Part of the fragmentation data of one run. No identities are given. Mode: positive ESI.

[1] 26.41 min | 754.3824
102.128 100
146.982 9
184.073 12
369.182 5
549.487 4
563.254 3
571.469 5
754.382 60

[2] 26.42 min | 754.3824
450.094 15
563.233 34
564.344 59
655.634 62
669.197 16
679.379 15
690.996 20
693.516 27
694.559 80
695.521 100
697.436 66
698.322 23
710.624 47
711.469 18
725.495 13
732.028 12
735.611 60
736.617 41

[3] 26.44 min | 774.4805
184.005 100
633.725 4
689.307 5
695.579 3
714.471 10
715.368 4
716.318 14
731.662 5
746.187 6
756.599 23
757.446 3

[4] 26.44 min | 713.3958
135.081 9
184.073 27
189.126 4
191.143 100
318.145 6
321.183 9
323.202 8
369.182 28
370.186 45
371.187 30
377.245 8
447.169 4
448.174 13
449.173 10
466.076 4
623.311 5
640.326 5
655.344 7

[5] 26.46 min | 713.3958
431.414 22
471.388 20
472.337 24
473.355 25
494.851 23
523.354 38
592.708 17
624.522 30
641.144 21
653.533 100
654.352 27
670.293 24
691.854 24
694.576 18
695.408 60
696.214 23
710.595 32
711.679 39

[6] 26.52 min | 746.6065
184.066 100
463.214 4
478.385 4
587.930 5
600.498 4
640.922 6
645.829 5
648.861 4
658.882 4
672.471 6
686.267 8
687.286 5
701.992 5
703.616 10
715.426 4
717.969 4
723.898 4
728.511 7

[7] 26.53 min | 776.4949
183.982 29
508.259 5
509.218 7
519.488 7
588.481 10
618.781 10
642.130 4
652.717 7
674.807 5
691.237 7
713.377 6
716.504 14
717.984 14
720.267 5
732.048 6
733.770 9
758.586 30
776.499 100

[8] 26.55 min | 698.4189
379.143 3
381.254 8
392.955 6
452.246 12
506.232 6
508.323 37
586.312 5
599.657 4
642.305 100
643.154 3
667.776 5
679.816 4
680.572 9

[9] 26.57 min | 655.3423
339.268 100
340.415 32
357.377 26
389.359 12
412.455 12
414.481 12
431.484 49
474.548 14
497.954 10
509.618 16
557.743 10
570.657 13
599.241 98
619.307 22
623.363 11
637.513 12
649.072 8
651.354 11

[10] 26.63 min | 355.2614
123.140 6
149.100 8
183.027 5
227.161 7
228.182 5
229.144 6
239.139 6
259.238 9
266.977 40
281.150 99
293.192 8
295.212 25
296.033 6
297.215 21
299.214 8
312.255 8
337.272 100
338.112 11

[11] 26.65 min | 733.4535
184.003 100
184.991 8
489.350 9
503.255 6
549.969 8
648.151 16
659.485 8
671.593 10
672.449 6
673.203 10
680.290 7
688.620 6
689.400 7
701.052 24
703.694 12
714.780 11
715.573 20
716.947 7

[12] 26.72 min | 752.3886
184.073 4
191.143 4
213.125 12
506.190 4
532.204 6
562.251 35
696.324 5
720.397 8
722.341 100
724.393 4
752.387 71

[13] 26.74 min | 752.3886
523.319 3
546.294 8
562.361 100
653.683 20
691.716 6
692.534 8
693.762 4
695.427 4
696.356 18
708.603 7
709.549 5
716.455 6
720.482 10
722.472 16
733.638 11
734.528 11
736.408 5
737.545 13

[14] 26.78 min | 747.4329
183.963 100
184.990 10
432.203 3
529.450 4
530.353 4
649.708 3
689.447 5
704.331 5
729.710 11
730.649 4
731.536 5

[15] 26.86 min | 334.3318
173.136 10
187.171 14
205.098 9
212.254 15
215.149 13
218.102 6
226.203 7
233.252 6
245.152 9
252.233 10
267.293 9
278.147 11
285.180 6
290.128 13
293.322 26
299.266 27
317.325 100
332.211 7

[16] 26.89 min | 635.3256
241.153 12
293.167 3
411.083 3
511.504 4
523.268 34
550.105 3
577.223 4
579.345 100
616.752 3
617.512 12

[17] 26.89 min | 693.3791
184.073 100
185.077 9
504.247 5
633.309 11

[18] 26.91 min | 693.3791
184.029 100
427.357 14
437.292 25
491.436 26
504.275 34
505.300 57
516.469 14
622.543 16
632.444 28
633.509 46
635.393 35
649.400 22
651.289 15
661.938 23
674.254 23
675.378 54
676.698 23
679.565 14

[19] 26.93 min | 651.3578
353.184 11
539.299 5
595.343 100
596.154 3

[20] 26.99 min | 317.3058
93.111 51
161.055 8
203.144 6
233.142 11
243.205 22
257.205 9
258.275 8
259.112 6
261.060 6
267.210 11
271.140 26
273.148 7
275.218 8
281.272 6
285.241 56
289.259 10
299.230 100
300.088 6

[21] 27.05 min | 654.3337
371.342 11
401.235 12
438.231 12
469.753 23
551.313 12
556.405 16
564.406 13
567.266 15
568.819 18
592.456 11
598.343 84
608.281 13
610.985 37
619.308 11
624.466 17
636.178 100
637.371 30
645.793 13

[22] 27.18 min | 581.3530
184.088 7
396.414 10
469.259 3
476.388 4
483.330 4
521.240 16
522.219 3
523.394 5
525.200 100
526.227 15
545.288 8
563.296 50
564.192 6
565.283 4

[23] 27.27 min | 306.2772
121.080 23
177.087 23
179.920 19
194.107 12
200.156 11
206.981 12
221.031 16
222.163 20
236.279 12
246.079 23
247.020 20
260.043 13
261.095 16
264.305 44
274.274 26
288.162 100
289.194 31
297.701 53

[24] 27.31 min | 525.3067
117.060 8
118.066 9
193.181 6
194.063 9
222.089 8
310.141 10
311.174 5
325.198 11
326.207 35
327.180 22
401.254 14
402.255 54
403.230 100
447.332 5
465.266 8
469.225 10
507.381 34
508.475 6

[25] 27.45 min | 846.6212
465.267 6
600.546 5
661.688 100
687.544 7
715.454 5
740.285 5
748.680 6
759.462 7
761.339 10
786.477 12
787.628 15
790.750 6
803.463 7
812.651 5
815.023 6
828.547 44
829.542 16
835.980 7

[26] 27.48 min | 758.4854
183.988 100
280.959 24
341.076 5
355.127 4
429.099 11
503.109 20
567.287 4
568.419 4
573.481 6
604.695 6
698.312 6
699.576 5
700.482 7
701.418 4
722.342 5
723.642 5
740.507 24
741.419 10

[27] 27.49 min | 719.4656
184.037 7
534.279 5
645.442 7
646.410 23
664.401 3
701.849 18
702.479 100

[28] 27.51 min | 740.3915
90.960 7
106.880 7
184.075 14
191.144 12
213.125 13
229.099 38
230.102 17
304.092 10
320.171 6
329.078 7
363.962 7
549.254 32
550.251 20
631.452 7
721.874 6
740.392 100

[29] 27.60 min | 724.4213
532.359 40
533.346 100
534.313 30

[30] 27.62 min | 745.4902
183.972 100
191.024 4
410.404 5
475.181 6
480.386 5
504.238 8
554.286 12
555.351 27
626.073 7
660.771 7
682.223 6
685.664 26
687.482 8
709.060 9
715.150 4
726.403 7
727.058 33
727.829 13

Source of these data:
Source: Homo sapiens
Acquired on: LTQ Orbitrap Velos
Preparation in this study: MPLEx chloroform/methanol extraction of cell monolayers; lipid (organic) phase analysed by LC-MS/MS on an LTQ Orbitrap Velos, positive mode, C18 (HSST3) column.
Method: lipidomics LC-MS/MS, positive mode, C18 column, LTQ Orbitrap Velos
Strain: Calu-3
Treatment: mock infection
Extract: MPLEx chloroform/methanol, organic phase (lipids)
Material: cultured lung cells, lipid extract
Time: 36 h
Data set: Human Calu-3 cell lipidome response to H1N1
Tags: omics, lipidomics, H7N9
